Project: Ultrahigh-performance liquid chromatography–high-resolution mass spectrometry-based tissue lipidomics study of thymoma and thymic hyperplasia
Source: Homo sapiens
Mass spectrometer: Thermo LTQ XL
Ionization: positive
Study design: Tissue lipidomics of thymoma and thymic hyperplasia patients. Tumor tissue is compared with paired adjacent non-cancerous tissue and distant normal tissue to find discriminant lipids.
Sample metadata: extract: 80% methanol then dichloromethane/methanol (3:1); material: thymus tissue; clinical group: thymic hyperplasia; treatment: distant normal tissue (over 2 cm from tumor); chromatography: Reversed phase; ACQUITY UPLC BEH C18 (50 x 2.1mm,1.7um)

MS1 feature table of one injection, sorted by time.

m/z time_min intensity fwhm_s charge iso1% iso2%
966.222 5.78 2.9e3 23 - - -
198.292 5.80 9.4e3 14 - - -
430.394 5.80 7.8e3 10 - - -
572.487 5.80 6.0e3 9 1 41 -
430.366 5.80 4.4e3 9 - - -
740.521 5.81 1.2e4 12 1 46 -
485.466 5.81 9.6e3 51 - - -
144.102 5.81 7.3e3 16 - - -
429.360 5.81 3.4e3 12 - - -
492.549 5.83 1.3e4 26 1 32 -
740.557 5.83 9.9e3 11 - - -
718.581 5.83 7.6e3 9 1 53 -
544.455 5.83 5.2e3 9 1 43 -
790.573 5.83 5.0e3 10 1 46 -
446.379 5.83 3.8e3 6 - - -
431.419 5.83 2.8e3 18 - - -
714.505 5.85 4.9e3 10 - - -
115.123 5.87 3.9e4 165 - - -
744.552 5.87 1.8e4 14 1 43 -
480.549 5.88 1.9e4 11 - - -
338.329 5.88 6.3e3 16 - - -
168.123 5.88 4.6e3 19 - - -
764.557 5.90 5.6e3 14 1 61 -
430.371 5.90 3.8e3 11 - - -
385.361 5.90 3.1e3 37 - - -
722.510 5.90 2.8e3 9 - - -
429.433 5.92 6.8e3 18 - - -
339.335 5.92 2.7e3 26 - - -
338.326 5.95 7.5e3 11 - - -
554.476 5.95 6.6e3 11 1 33 -
770.568 5.95 6.4e3 13 1 39 -
858.599 5.95 5.7e3 11 - - -
174.055 5.95 3.0e3 19 - - -
832.583 5.97 1.5e4 15 1 55 -
151.096 5.99 3.3e3 25 - - -
231.116 6.01 5.6e3 58 - - -
473.396 6.01 4.0e3 8 - - -
102.126 6.02 8.2e3 7 - - -
384.370 6.02 4.5e3 24 - - -
539.166 6.02 3.4e3 23 - - -
333.334 6.02 3.0e3 69 - - -
510.487 6.04 2.2e4 7 1 31 -
431.391 6.04 3.4e3 13 - - -
792.588 6.06 4.2e3 19 - - -
129.102 6.08 3.1e3 46 - - -
213.005 6.08 3.0e3 42 - - -
481.552 6.11 6.8e3 13 - - -
176.107 6.11 2.7e3 51 - - -
766.573 6.15 1.8e4 13 1 42 10
157.134 6.15 7.3e3 17 - - -
175.163 6.15 5.4e3 32 - - -
371.264 6.15 3.7e3 12 2 53 -
480.549 6.16 2.5e4 9 - - -
740.557 6.16 1.3e4 18 1 43 -
773.536 6.16 5.2e3 13 1 60 -
385.340 6.16 4.0e3 23 - - -
704.544 6.16 2.8e3 7 - - -
862.622 6.16 2.7e3 9 - - -
429.393 6.18 1.1e4 23 1 22 -
102.126 6.18 9.7e3 8 - - -
703.548 6.18 9.0e3 9 1 48 -
703.602 6.18 9.0e3 11 1 38 -
725.554 6.18 5.4e3 13 1 62 -
284.295 6.18 3.9e3 47 - - -
704.604 6.18 3.6e3 11 - - -
198.124 6.20 2.8e3 23 - - -
518.491 6.22 6.0e3 13 1 29 -
764.521 6.23 1.0e4 10 1 51 -
748.526 6.25 1.4e4 24 - - -
581.561 6.25 1.1e4 8 1 40 -
180.102 6.25 3.8e3 21 - - -
716.567 6.29 3.0e3 6 - - -
428.394 6.29 2.7e3 21 - - -
768.589 6.30 4.7e3 30 - - -
130.122 6.30 3.3e3 46 - - -
151.061 6.30 3.1e3 108 - - -
782.535 6.32 1.7e4 7 1 48 -
729.589 6.32 1.5e4 10 1 30 -
782.612 6.32 1.2e4 12 1 50 -
429.392 6.32 1.2e4 18 - - -
966.192 6.32 3.0e3 9 - - -
790.536 6.34 6.4e3 8 1 59 -
783.531 6.34 4.3e3 10 - - -
898.536 6.34 2.9e3 13 - - -
384.318 6.34 2.7e3 27 - - -
424.451 6.36 4.0e4 9 1 19 -
722.511 6.36 1.2e4 9 1 31 -
804.549 6.36 7.4e3 11 1 51 -
117.102 6.36 4.6e3 7 - - -
195.645 6.36 3.8e3 13 - - -
704.596 6.37 4.9e3 10 - - -
429.365 6.37 2.8e3 20 - - -
783.551 6.39 7.9e3 11 - - -
200.159 6.39 5.9e3 3 - - -
735.562 6.39 4.0e3 11 - - -
339.331 6.39 3.6e3 28 - - -
782.465 6.39 3.1e3 9 - - -
384.337 6.41 1.3e4 48 - - -
782.603 6.41 1.2e4 15 - - -
808.561 6.41 3.7e3 14 - - -
808.552 6.41 3.6e3 10 - - -
808.625 6.41 3.0e3 11 - - -
782.681 6.41 2.7e3 7 - - -
218.139 6.42 5.8e3 57 - - -
410.761 6.42 3.1e3 17 - - -
830.565 6.42 2.8e3 10 - - -
198.294 6.44 9.2e3 8 - - -
152.071 6.44 4.5e3 5 - - -
428.340 6.44 3.0e3 9 - - -
111.055 6.44 2.8e3 18 - - -
157.134 6.46 8.2e3 13 - - -
429.377 6.46 6.0e3 16 - - -
384.322 6.46 4.9e3 35 - - -
742.574 6.46 3.3e3 28 - - -
429.438 6.46 3.3e3 24 - - -
205.086 6.46 3.3e3 63 - - -
116.081 6.48 5.5e3 27 - - -
384.370 6.48 4.1e3 27 - - -
109.076 6.49 6.5e3 17 - - -
209.154 6.49 3.6e3 19 - - -
429.417 6.51 1.5e4 12 1 20 -
966.164 6.51 3.1e3 7 - - -
429.395 6.53 1.4e4 14 1 17 -
413.381 6.53 3.2e3 7 - - -
790.572 6.55 1.3e4 14 1 54 -
811.604 6.55 3.0e3 16 - - -
384.327 6.56 3.6e3 18 - - -
200.157 6.56 3.2e3 7 - - -
774.541 6.58 2.8e3 15 - - -
759.548 6.61 2.2e4 5 - - -
758.260 6.61 3.5e3 5 - - -
151.096 6.61 3.2e3 38 - - -
816.591 6.61 2.7e3 13 - - -
698.512 6.63 1.7e4 9 1 41 -
724.528 6.63 1.5e4 17 1 50 -
758.654 6.63 1.4e4 12 1 40 -
758.449 6.63 1.1e4 12 1 46 -
200.160 6.63 1.0e4 10 - - -
778.044 6.63 8.8e3 8 - - -
796.523 6.63 7.8e3 10 1 47 -
384.329 6.63 7.1e3 14 - - -
758.402 6.63 7.0e3 7 3 96 -
875.540 6.63 6.6e3 12 - - -
758.782 6.63 6.3e3 9 - - -
800.632 6.63 5.9e3 10 - - -
966.144 6.63 5.1e3 17 - - -
273.494 6.63 4.9e3 14 - - -
758.876 6.63 4.9e3 9 2 89 -
759.705 6.63 4.8e3 14 - - -
790.670 6.63 4.4e3 15 - - -
606.509 6.63 3.8e3 21 - - -
676.679 6.63 3.7e3 24 - - -
428.391 6.63 3.3e3 46 - - -
198.378 6.63 3.2e3 35 - - -
286.238 6.63 2.8e3 11 - - -
759.634 6.65 1.1e4 12 1 41 -
428.336 6.65 9.4e3 16 - - -
758.367 6.65 8.4e3 7 3 114 -
758.798 6.65 6.9e3 11 - - -
758.350 6.65 6.3e3 13 2 65 -
189.896 6.65 6.2e3 15 - - -
769.557 6.65 6.2e3 7 2 77 -
758.338 6.65 5.8e3 6 2 71 -
759.439 6.65 5.4e3 8 - - -
761.004 6.65 3.8e3 15 - - -
758.250 6.65 3.2e3 8 - - -
393.291 6.65 2.7e3 67 - - -
189.645 6.66 1.4e4 15 2 19 -
759.493 6.66 8.5e3 13 - - -
758.325 6.66 6.5e3 4 3 197 -
758.812 6.66 6.5e3 9 - - -
759.669 6.66 6.2e3 11 - - -
758.834 6.66 6.1e3 13 - - -
1008.516 6.66 5.2e3 10 - - -
826.543 6.66 4.4e3 11 1 80 -
189.770 6.66 4.1e3 10 - - -
380.316 6.66 3.6e3 27 - - -
488.394 6.66 3.5e3 49 - - -
166.086 6.66 3.3e3 50 - - -
700.572 6.68 1.3e4 11 1 26 -
398.762 6.68 1.2e4 15 2 59 -
914.530 6.68 6.0e3 10 1 58 -
759.426 6.68 3.9e3 5 - - -
339.335 6.68 3.8e3 18 - - -
758.902 6.68 3.3e3 8 - - -
232.049 6.68 3.1e3 41 - - -
758.287 6.68 3.1e3 10 2 118 -
178.159 6.68 2.9e3 115 - - -
758.526 6.69 3.5e4 8 1 41 10
759.614 6.69 2.3e4 12 1 27 -
758.626 6.69 1.9e4 17 1 73 32
874.537 6.69 1.5e4 12 - - -
198.296 6.69 1.3e4 17 - - -
777.541 6.69 1.1e4 8 1 48 -
758.688 6.69 1.0e4 13 1 46 -
338.333 6.69 7.3e3 20 - - -
572.441 6.69 6.3e3 14 1 32 -
758.866 6.69 5.9e3 10 - - -
429.384 6.69 4.6e3 19 - - -
758.317 6.69 4.3e3 8 2 98 -
